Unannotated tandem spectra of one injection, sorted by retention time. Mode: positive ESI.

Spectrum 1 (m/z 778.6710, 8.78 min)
778.6824 | 3181; 778.6650 | 4646; 652.9445 | 3132; 651.4366 | 2981; 491.3770 | 2981; 427.2968 | 2878; 420.3026 | 3232; 339.2544 | 2878; 326.7680 | 2878; 311.2917 | 10000; 269.2454 | 2981; 163.1154 | 2827; 161.1258 | 4292; 83.0875 | 3586

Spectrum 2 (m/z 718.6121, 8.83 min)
716.6376 | 3567; 716.4310 | 3313; 715.6225 | 3376; 715.5587 | 3567; 326.7819 | 3567; 309.2818 | 3440; 307.2630 | 3313; 298.8672 | 3440; 295.2626 | 3694; 281.2429 | 10000; 267.2361 | 5225; 227.2029 | 3821; 175.1351 | 3950; 113.1340 | 4268

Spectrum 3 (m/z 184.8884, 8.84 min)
181.9724 | 3259; 179.9758 | 3777; 163.9639 | 4221; 161.9708 | 10000; 160.0951 | 4075; 132.9639 | 4814; 126.9663 | 2742; 125.0338 | 4666; 121.9718 | 2148; 114.9576 | 3704; 74.9366 | 3704

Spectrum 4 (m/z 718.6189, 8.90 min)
718.6166 | 10000; 703.5862 | 1923; 703.4280 | 2115; 621.4966 | 2051; 464.8243 | 1956; 416.2433 | 2244; 282.2539 | 3206; 281.8638 | 1923; 281.2470 | 4102; 267.2364 | 2115; 209.0790 | 1891; 191.1855 | 2179; 190.9108 | 2595; 89.0586 | 2244

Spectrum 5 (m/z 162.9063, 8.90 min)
162.9048 | 10000; 118.9977 | 1926; 116.9701 | 4888

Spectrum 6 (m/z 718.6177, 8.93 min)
718.6205 | 7290; 716.5206 | 3022; 662.6055 | 2622; 551.6317 | 2800; 551.4075 | 3110; 511.4294 | 5244; 447.2785 | 2979; 283.2604 | 2622; 281.2466 | 10000; 220.2157 | 2932; 125.0850 | 2534; 117.0926 | 2844; 115.1091 | 2666; 89.0591 | 2888

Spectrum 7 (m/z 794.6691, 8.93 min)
794.6774 | 6099; 537.4923 | 1807; 372.7827 | 1871; 357.1891 | 1710; 311.2895 | 2194; 283.2607 | 10000; 276.2017 | 1742; 269.2455 | 4290; 256.2290 | 2323; 255.2323 | 5195; 184.8884 | 2097; 115.1112 | 2258; 109.1105 | 2517; 99.0874 | 2484

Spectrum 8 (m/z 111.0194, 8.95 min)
111.0188 | 7124; 109.0188 | 10000; 106.0179 | 8770; 98.0079 | 3425; 97.0106 | 9180

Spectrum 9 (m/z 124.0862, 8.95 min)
124.0872 | 10000; 124.0333 | 1168; 123.0931 | 956

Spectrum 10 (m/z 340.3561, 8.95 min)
340.3519 | 10000; 332.7130 | 714; 316.9031 | 4883; 303.3068 | 6909; 296.0318 | 6909; 282.1773 | 5241; 216.9385 | 6668; 203.0575 | 5953; 161.8633 | 1787; 161.7975 | 4168

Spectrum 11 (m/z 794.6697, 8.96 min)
794.6707 | 5576; 729.5379 | 1709; 593.5046 | 2493; 505.8607 | 1876; 461.9823 | 1821; 285.2701 | 1821; 283.2616 | 5239; 269.2441 | 2241; 256.2295 | 2661; 255.2319 | 10000; 242.2254 | 1876; 226.9520 | 1765; 223.8770 | 1765; 143.0976 | 1625

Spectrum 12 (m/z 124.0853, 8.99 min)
124.0865 | 10000; 114.0640 | 1024; 107.9031 | 392; 105.9502 | 980

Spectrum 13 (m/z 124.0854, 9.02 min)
124.0861 | 10000; 111.9296 | 136

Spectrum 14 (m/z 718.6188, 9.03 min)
718.6147 | 5215; 715.1162 | 5981; 715.0737 | 4956; 672.0535 | 4871; 630.4229 | 4871; 596.2286 | 5898; 547.7387 | 4614; 297.2811 | 5386; 295.2724 | 4785; 281.2430 | 10000; 219.2075 | 5640; 205.1020 | 4956; 184.8908 | 4529; 156.0931 | 5728

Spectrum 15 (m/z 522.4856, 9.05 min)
472.4148 | 5269; 418.6648 | 5269; 358.8022 | 5269; 326.1853 | 4731; 286.8346 | 4731; 278.2403 | 4910; 249.2210 | 4822; 241.0014 | 5625; 190.9040 | 10000; 179.0689 | 5088; 170.1201 | 5181; 158.9625 | 6250; 133.1096 | 5806; 90.9729 | 6069

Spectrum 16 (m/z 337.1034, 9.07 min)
337.1040 | 10000; 273.9364 | 3179; 254.9087 | 3411; 222.9172 | 1849; 194.9808 | 3237; 185.8952 | 3872

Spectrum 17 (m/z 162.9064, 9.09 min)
162.9051 | 10000; 145.9535 | 6058; 104.0558 | 3557

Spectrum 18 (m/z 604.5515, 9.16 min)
604.5500 | 4353; 598.9707 | 4663; 495.1513 | 3420; 441.3741 | 4094; 405.3295 | 3574; 393.3426 | 3367; 328.2703 | 3628; 327.7617 | 4197; 299.2420 | 3833; 255.2676 | 4146; 255.2307 | 10000; 173.0760 | 3679; 165.0965 | 3472; 117.0904 | 4456

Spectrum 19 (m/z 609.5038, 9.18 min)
609.5006 | 10000; 305.8845 | 2120; 272.1985 | 2297; 258.8915 | 2651; 252.8781 | 2686; 243.1853 | 2227; 240.7362 | 2615; 233.1726 | 2438; 231.1906 | 1979; 176.1282 | 1979; 171.1303 | 2120; 164.9048 | 2262; 162.9043 | 2791; 76.9898 | 2120

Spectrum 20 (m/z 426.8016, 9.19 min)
425.3010 | 3447; 376.7926 | 3333; 260.8368 | 2874; 258.8838 | 3162; 257.9998 | 2759; 239.2364 | 3218; 224.0108 | 2644; 190.8995 | 3103; 186.8885 | 2874; 184.8864 | 5518; 178.9067 | 3162; 165.1066 | 3794; 151.0040 | 3333; 90.9769 | 10000

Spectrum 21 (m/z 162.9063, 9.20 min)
162.9100 | 10000; 136.8303 | 1765

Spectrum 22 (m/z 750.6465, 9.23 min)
750.6475 | 5615; 747.8393 | 3157; 747.7903 | 2983; 607.4918 | 2808; 439.9809 | 3201; 283.2654 | 10000; 269.2451 | 5835; 256.2358 | 2852; 255.2298 | 4080; 184.8874 | 2896; 164.9187 | 3376; 117.0898 | 2939; 115.0751 | 2808; 99.0830 | 2983

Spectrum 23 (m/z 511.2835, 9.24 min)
509.2610 | 4248; 495.4175 | 4778; 486.8178 | 4514; 465.7681 | 5840; 444.7936 | 5308; 422.7803 | 4868; 308.8896 | 5840; 281.8707 | 4778; 251.1461 | 4070; 218.9110 | 7524; 191.1060 | 4690; 184.8995 | 6460; 142.9392 | 10000; 89.0625 | 4868

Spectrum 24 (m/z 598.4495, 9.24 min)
598.4528 | 10000; 596.9096 | 4797; 596.6773 | 5527; 520.6564 | 4634; 383.9741 | 4714; 370.3766 | 5854; 307.2601 | 4229; 296.9017 | 4309; 284.8087 | 5205; 226.9519 | 4714; 190.9027 | 6587; 185.8956 | 4878; 133.0867 | 4309; 95.0839 | 4473

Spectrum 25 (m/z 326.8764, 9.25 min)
325.2779 | 2057; 325.1560 | 2201; 282.8408 | 2583; 281.8969 | 1962; 281.1464 | 2106; 279.9078 | 2296; 258.0447 | 3015; 190.8984 | 2583; 158.9647 | 10000; 149.1313 | 2345; 141.9821 | 2678; 138.0560 | 2440; 90.9760 | 7656; 87.9775 | 2537

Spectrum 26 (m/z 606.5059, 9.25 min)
606.5065 | 10000; 604.5248 | 1621; 598.4404 | 1758; 544.3948 | 1731; 524.4592 | 1786; 476.9545 | 1676; 358.9043 | 1346; 285.8123 | 1292; 255.2341 | 2417; 238.2475 | 1786; 232.9078 | 1346; 227.2000 | 1648; 175.0983 | 2087; 168.0316 | 1621

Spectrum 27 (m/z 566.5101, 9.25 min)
566.5099 | 10000; 552.4936 | 7983; 496.7274 | 4497; 329.2771 | 4497; 294.2771 | 6899; 282.2767 | 5347; 263.2452 | 5117; 242.9283 | 4497; 240.9030 | 4419; 236.2327 | 4961; 228.8781 | 4341; 184.8871 | 5195; 164.9215 | 4961; 95.0935 | 5815

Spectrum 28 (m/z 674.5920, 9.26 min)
674.5853 | 6577; 607.5153 | 2769; 607.4271 | 1815; 606.5027 | 4673; 568.3979 | 1846; 295.2661 | 2233; 282.2504 | 3928; 281.2480 | 10000; 249.1115 | 2053; 237.2267 | 2084; 219.9001 | 1815; 219.2402 | 3394; 216.9268 | 1935; 142.9335 | 1995

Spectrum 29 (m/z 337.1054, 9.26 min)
337.1089 | 6143; 335.2453 | 3857; 302.8188 | 2214; 300.8019 | 2715; 255.2549 | 4143; 209.9133 | 3572; 200.9554 | 3215; 190.9161 | 5142; 151.0896 | 1714; 140.0698 | 10000; 139.8182 | 1000

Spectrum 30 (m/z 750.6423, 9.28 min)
750.6453 | 6245; 748.7734 | 1023; 611.4219 | 977; 387.3152 | 1008; 292.2303 | 1084; 284.2652 | 4336; 283.2613 | 5879; 269.2449 | 2000; 256.2307 | 1436; 255.2322 | 10000; 201.1217 | 977; 179.1170 | 1130; 133.0852 | 947; 113.1297 | 1038

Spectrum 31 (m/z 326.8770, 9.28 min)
325.2050 | 2681; 286.9122 | 2827; 279.9027 | 3767; 264.8884 | 2971; 261.8914 | 3333; 256.8868 | 3115; 243.1514 | 2246; 233.9010 | 3188; 191.0699 | 3767; 185.8790 | 3044; 158.9617 | 10000; 151.1140 | 3115; 135.0015 | 2971; 90.9775 | 7607

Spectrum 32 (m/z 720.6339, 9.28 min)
720.6292 | 5122; 645.6187 | 3035; 641.2869 | 3235; 402.7599 | 5972; 331.2207 | 3083; 284.2641 | 4827; 283.2595 | 10000; 267.8311 | 3782; 255.2339 | 6914; 242.8477 | 2986; 227.2039 | 6865; 175.1290 | 3235; 109.0980 | 3083; 99.1170 | 3433

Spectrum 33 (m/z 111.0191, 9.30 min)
111.0167 | 7323; 108.9838 | 6056; 107.0108 | 6757; 101.0121 | 10000; 100.9562 | 7603; 98.0058 | 7884

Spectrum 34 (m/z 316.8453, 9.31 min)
315.1782 | 4016; 288.8381 | 1311; 272.0673 | 4180; 249.9623 | 1639; 205.9229 | 2622; 196.0955 | 4590; 190.9064 | 3770; 148.9370 | 3689; 90.9750 | 3442; 82.9442 | 4753; 80.9458 | 10000

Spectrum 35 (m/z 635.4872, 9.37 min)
633.4458 | 4792; 632.4382 | 5620; 574.2531 | 5454; 522.7725 | 5039; 395.3661 | 4875; 359.2666 | 5122; 307.7482 | 5039; 301.2128 | 5620; 268.8314 | 4712; 184.8909 | 5620; 183.2112 | 5122; 173.1548 | 10000; 133.0854 | 4958; 107.9757 | 5454

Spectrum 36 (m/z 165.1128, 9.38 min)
165.1095 | 7417; 149.0830 | 10000; 147.9855 | 5483; 123.0745 | 9194; 120.0781 | 7417; 96.9207 | 7095

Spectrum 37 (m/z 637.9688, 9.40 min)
637.9752 | 7256; 635.5856 | 4443; 635.5185 | 10000; 542.8944 | 4182; 321.2540 | 5488; 300.8268 | 4380; 299.2428 | 4182; 299.1912 | 5425; 272.1961 | 4380; 269.7124 | 4182; 243.1830 | 4707; 241.2030 | 4443; 173.1534 | 9541; 117.0917 | 5229

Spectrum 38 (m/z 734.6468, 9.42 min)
734.6473 | 4907; 732.5516 | 2847; 725.5012 | 2546; 446.2873 | 2322; 400.8159 | 2322; 297.2820 | 2285; 283.2597 | 10000; 269.2522 | 5283; 241.2768 | 3445; 233.1721 | 2209; 217.0735 | 2397; 158.9688 | 2434; 117.0927 | 2135; 113.1320 | 2097

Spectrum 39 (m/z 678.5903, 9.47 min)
678.5873 | 10000; 619.2920 | 2524; 532.3416 | 2664; 406.7431 | 2524; 346.8200 | 2524; 302.8255 | 4207; 267.1351 | 2756; 257.2372 | 3271; 256.2298 | 2803; 255.2313 | 7759; 234.8838 | 2710; 227.1975 | 2898; 184.8882 | 4158; 81.0290 | 2756

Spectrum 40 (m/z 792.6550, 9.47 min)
792.6489 | 10000; 580.3752 | 3262; 575.1666 | 3369; 565.7180 | 3049; 536.3580 | 4170; 521.3312 | 3101; 360.2498 | 3477; 317.8804 | 3635; 295.2795 | 3262; 281.2480 | 4653; 219.2047 | 2996; 216.9211 | 3049; 146.9590 | 3101; 87.0438 | 2996

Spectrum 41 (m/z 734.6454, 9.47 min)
734.6456 | 6763; 603.4155 | 4390; 534.3709 | 4246; 518.7787 | 4531; 498.3588 | 4963; 432.9194 | 4316; 430.9362 | 4819; 401.2928 | 5254; 377.1901 | 5107; 283.2634 | 10000; 269.2447 | 4749; 218.9222 | 4390; 177.1190 | 5469; 174.1183 | 4893

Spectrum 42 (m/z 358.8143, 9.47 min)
289.9067 | 1865; 256.8197 | 746; 235.0667 | 2537; 218.8722 | 3135; 206.8683 | 3657; 191.1357 | 3433; 190.9489 | 1567; 190.9015 | 10000; 184.8919 | 4104; 163.0718 | 3433; 105.0336 | 4253; 80.9467 | 4329

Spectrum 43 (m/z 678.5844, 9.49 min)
678.5891 | 10000; 671.3683 | 6877; 519.3400 | 5090; 407.8140 | 5090; 342.8637 | 6251; 327.0689 | 5804; 289.2773 | 5267; 285.8051 | 5447; 283.2588 | 7052; 255.2321 | 7858; 242.8411 | 5537; 233.0804 | 5180; 230.8308 | 6158; 227.1988 | 7411

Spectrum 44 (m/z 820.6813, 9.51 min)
820.6910 | 10000; 818.3033 | 8081; 739.2720 | 6802; 723.5408 | 5361; 649.5031 | 6880; 436.8244 | 6802; 360.2571 | 5439; 297.2709 | 5439; 267.2325 | 5840; 267.0895 | 5200; 226.9503 | 8560; 219.0604 | 5439; 136.1007 | 6558; 89.0603 | 5200

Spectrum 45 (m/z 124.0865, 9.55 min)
124.0870 | 10000; 124.0372 | 1069; 123.9721 | 753; 123.1097 | 425; 123.0917 | 3123; 122.9686 | 589

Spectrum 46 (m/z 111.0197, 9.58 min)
100.0078 | 10000

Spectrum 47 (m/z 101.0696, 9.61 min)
101.0698 | 10000

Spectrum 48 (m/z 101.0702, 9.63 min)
101.0715 | 10000; 85.5078 | 1648

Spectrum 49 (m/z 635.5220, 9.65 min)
635.5209 | 10000; 633.5056 | 1389; 592.6379 | 1324; 588.6857 | 1111; 390.2551 | 1581; 305.8742 | 1261; 262.8410 | 1282; 255.2292 | 6475; 227.1999 | 1389; 227.0441 | 1389; 226.9543 | 1218; 199.8802 | 1196; 93.0668 | 1154; 90.9768 | 1111

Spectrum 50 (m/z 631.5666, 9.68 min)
631.5702 | 6084; 629.4249 | 3672; 282.2533 | 3530; 281.2420 | 10000; 255.2258 | 2903; 241.2112 | 3147; 227.2265 | 2412; 227.1986 | 2343; 226.9519 | 4614; 213.1803 | 2063; 198.8610 | 2483; 151.0092 | 2063; 121.1059 | 2203; 107.9691 | 2937

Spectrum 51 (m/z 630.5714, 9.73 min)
627.8911 | 4612; 627.5100 | 4192; 614.5378 | 3174; 562.4803 | 10000; 537.7408 | 3174; 298.2903 | 3354; 281.2400 | 3232; 271.2583 | 3772; 258.0034 | 3232; 247.9927 | 3354; 226.1226 | 3413; 182.0879 | 3652; 158.9594 | 5210; 90.9730 | 6108

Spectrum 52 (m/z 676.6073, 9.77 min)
676.6133 | 4243; 673.4767 | 4070; 612.4094 | 3313; 545.3545 | 3430; 400.7311 | 3489; 388.1171 | 3721; 284.2665 | 5522; 283.2635 | 10000; 269.2480 | 6455; 255.2334 | 4941; 234.8958 | 3838; 219.2134 | 3779; 206.8910 | 3257; 140.0766 | 3257

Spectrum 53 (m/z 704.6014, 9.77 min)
704.6061 | 8452; 702.5350 | 9180; 690.6147 | 6001; 504.9214 | 6636; 366.2359 | 6362; 302.8010 | 7090; 282.2537 | 6362; 281.2468 | 10000; 270.9686 | 5728; 268.2310 | 6001; 255.2326 | 6182; 251.1358 | 6274; 179.0661 | 6001; 148.9393 | 7817

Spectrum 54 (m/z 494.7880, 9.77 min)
492.7954 | 4199; 446.8169 | 4426; 327.1660 | 4504; 325.0873 | 3435; 320.8715 | 3665; 291.1942 | 3359; 270.8617 | 3206; 233.0804 | 4580; 226.9479 | 10000; 190.0186 | 3206; 184.8886 | 3970; 158.9633 | 7178; 129.0918 | 4045; 90.9823 | 3894

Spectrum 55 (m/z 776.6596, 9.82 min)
776.6568 | 8979; 677.9634 | 2482; 337.9260 | 2482; 331.2280 | 3066; 309.2783 | 4744; 295.2680 | 3284; 282.2446 | 3394; 281.9536 | 2590; 281.2461 | 10000; 237.2207 | 2590; 226.9530 | 4563; 141.0928 | 2300; 133.0880 | 2372; 95.0915 | 2300

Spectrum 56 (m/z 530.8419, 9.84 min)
488.3842 | 2739; 465.3941 | 2678; 395.1085 | 2678; 390.7933 | 3572; 298.8260 | 2798; 292.8763 | 3394; 269.9566 | 2917; 252.8846 | 3511; 226.9541 | 10000; 184.8884 | 5537; 164.9202 | 3394; 158.9655 | 2798; 155.0841 | 4048; 90.9771 | 8037

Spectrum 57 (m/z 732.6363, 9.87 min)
732.6425 | 4863; 730.6488 | 2466; 730.2836 | 2329; 685.6087 | 2054; 543.3278 | 2671; 310.2801 | 3528; 309.2757 | 10000; 295.2632 | 2192; 281.2478 | 2808; 268.2279 | 2157; 226.9521 | 4727; 179.1141 | 2261; 94.0686 | 2020; 89.0566 | 2123

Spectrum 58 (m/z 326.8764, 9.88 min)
282.8159 | 2273; 261.8926 | 4805; 238.8803 | 2532; 232.9142 | 2922; 220.8714 | 2402; 214.0584 | 3701; 191.9065 | 3052; 176.9739 | 4351; 169.0435 | 4805; 158.9635 | 10000; 120.9860 | 6621; 104.0458 | 2856; 90.9940 | 4675; 90.9745 | 6689

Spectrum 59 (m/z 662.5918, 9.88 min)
662.5879 | 5039; 443.2644 | 1711; 388.8941 | 1541; 320.8618 | 3032; 294.0039 | 1565; 283.2635 | 10000; 269.2479 | 2078; 255.2312 | 3057; 215.1418 | 1492; 201.1135 | 1711; 200.9528 | 1516; 186.1044 | 1418; 184.8886 | 1614; 141.1638 | 1467

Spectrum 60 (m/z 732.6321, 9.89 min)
722.9547 | 2089; 615.9240 | 1930; 600.3978 | 2057; 541.9215 | 2120; 498.8876 | 1993; 430.9124 | 2057; 310.2865 | 2405; 309.2783 | 10000; 294.9284 | 2913; 270.9803 | 1930; 226.9506 | 2089; 161.1435 | 2089; 158.9611 | 3196; 117.0927 | 2025

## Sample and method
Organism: Homo sapiens
MS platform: maXis
Study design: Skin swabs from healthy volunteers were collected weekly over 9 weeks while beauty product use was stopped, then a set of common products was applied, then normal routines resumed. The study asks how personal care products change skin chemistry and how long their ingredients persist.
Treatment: personal products before study
Clinical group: healthy
Material: skin swab, Foot
Method: C18 positive ESI, maXis Q-TOF
Time: week 0.5
Project: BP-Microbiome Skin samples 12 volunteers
